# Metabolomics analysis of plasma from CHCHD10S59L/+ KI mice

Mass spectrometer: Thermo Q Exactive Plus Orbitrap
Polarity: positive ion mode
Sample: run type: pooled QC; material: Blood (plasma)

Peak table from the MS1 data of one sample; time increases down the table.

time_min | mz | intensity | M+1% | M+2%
17.10 | 204.124 | 7.2e5 | - | -
17.10 | 139.988 | 5.6e5 | - | -
17.12 | 114.067 | 5.3e5 | - | -
17.12 | 303.885 | 5.1e5 | - | -
17.14 | 188.116 | 6.9e5 | - | -
17.14 | 237.160 | 6.4e5 | 18 | -
17.17 | 162.113 | 1.8e6 | 7 | -
17.17 | 132.077 | 1.4e6 | 4 | -
17.17 | 319.151 | 7.3e5 | - | -
17.17 | 342.141 | 6.5e5 | - | -
17.18 | 336.659 | 7.7e5 | 38 | -
17.29 | 114.092 | 4.9e5 | - | -
17.31 | 368.233 | 6.3e5 | - | -
17.34 | 74.097 | 7.0e5 | - | -
17.39 | 104.108 | 9.9e5 | - | -
17.43 | 102.056 | 6.2e5 | 5 | -
17.50 | 276.124 | 4.9e5 | 19 | -
17.52 | 320.219 | 1.7e6 | 15 | -
17.52 | 342.140 | 9.5e5 | - | -
17.53 | 599.617 | 5.9e5 | 86 | -
17.54 | 336.229 | 7.3e5 | - | -
17.55 | 361.225 | 1.1e6 | 38 | -
17.60 | 141.959 | 5.9e5 | - | -
17.60 | 112.076 | 5.6e5 | - | -
17.61 | 114.092 | 4.9e5 | 10 | -
17.65 | 112.076 | 6.5e5 | - | -
17.68 | 132.102 | 1.3e6 | - | -
17.68 | 83.061 | 7.5e5 | 6 | -
17.68 | 86.061 | 7.0e5 | - | -
17.69 | 586.133 | 4.9e5 | 33 | -
17.73 | 112.076 | 5.8e5 | 9 | -
17.74 | 315.635 | 2.6e6 | 32 | -
17.75 | 198.124 | 5.1e5 | 12 | -
17.75 | 347.019 | 1.9e6 | - | -
17.76 | 74.097 | 6.1e5 | - | -
17.77 | 308.627 | 1.6e6 | 34 | -
17.77 | 349.019 | 1.2e6 | 12 | -
17.79 | 205.155 | 8.5e5 | 11 | -
17.79 | 74.097 | 6.2e5 | - | -
17.79 | 351.014 | 5.1e5 | 13 | -
17.79 | 119.090 | 5.0e5 | - | -
17.79 | 228.098 | 2.1e6 | 9 | -
17.80 | 132.066 | 6.6e5 | - | -
17.81 | 125.987 | 5.6e5 | - | -
17.82 | 74.097 | 5.3e5 | - | -
17.82 | 484.278 | 5.9e5 | 24 | -
17.83 | 331.055 | 7.7e5 | - | -
17.83 | 84.960 | 5.0e5 | - | -
17.83 | 141.959 | 5.0e5 | - | -
17.85 | 146.166 | 1.0e6 | 8 | -
17.85 | 132.066 | 9.0e5 | - | -
17.86 | 439.680 | 2.6e6 | 44 | -
17.86 | 134.045 | 1.2e6 | - | -
17.86 | 167.013 | 9.1e5 | - | -
17.86 | 209.129 | 6.0e5 | 12 | -
17.86 | 88.040 | 1.2e6 | 4 | -
17.87 | 125.987 | 7.9e5 | - | -
17.87 | 132.066 | 9.3e5 | - | -
17.88 | 214.647 | 9.1e5 | 24 | -
17.89 | 84.960 | 5.0e5 | - | -
17.89 | 84.081 | 7.1e5 | - | -
17.90 | 132.102 | 1.3e6 | - | -
17.90 | 125.987 | 8.4e5 | - | -
17.90 | 86.061 | 7.0e5 | - | -
17.90 | 190.157 | 6.3e5 | - | -
17.90 | 179.129 | 3.2e6 | 19 | -
17.90 | 357.251 | 3.1e6 | 16 | 3
17.90 | 306.167 | 6.7e5 | 17 | -
17.92 | 132.066 | 1.1e6 | - | -
17.94 | 355.199 | 7.3e5 | 24 | -
17.95 | 185.129 | 8.4e5 | 18 | -
17.95 | 369.251 | 7.1e5 | 31 | -
17.95 | 88.040 | 1.1e6 | - | -
17.95 | 276.193 | 5.3e5 | - | -
17.96 | 295.103 | 1.4e6 | - | -
17.96 | 132.066 | 1.4e6 | - | -
17.96 | 247.093 | 6.2e5 | 14 | -
17.96 | 316.084 | 5.6e5 | - | -
17.97 | 160.061 | 3.5e6 | 8 | -
17.97 | 292.652 | 8.0e5 | 43 | -
17.98 | 263.088 | 2.0e6 | - | -
17.98 | 216.171 | 5.2e5 | 17 | -
17.98 | 289.646 | 8.0e5 | - | -
17.98 | 260.161 | 7.8e5 | 12 | -
17.99 | 102.056 | 8.3e5 | - | -
17.99 | 296.654 | 4.9e5 | - | -
17.99 | 177.087 | 2.7e6 | - | -
17.99 | 61.041 | 7.7e5 | - | -
17.99 | 112.076 | 7.1e5 | - | -
18.00 | 132.066 | 1.2e6 | - | -
18.01 | 113.964 | 5.8e5 | - | -
18.02 | 112.076 | 7.8e5 | - | -
18.04 | 114.092 | 6.1e5 | - | -
18.04 | 74.061 | 6.0e5 | - | -
18.04 | 301.153 | 5.0e5 | 14 | -
18.05 | 120.102 | 5.9e5 | - | -
18.05 | 141.959 | 9.8e5 | - | -
18.05 | 102.055 | 7.5e5 | - | -
18.05 | 60.045 | 6.1e5 | - | -
18.06 | 122.097 | 8.6e5 | - | -
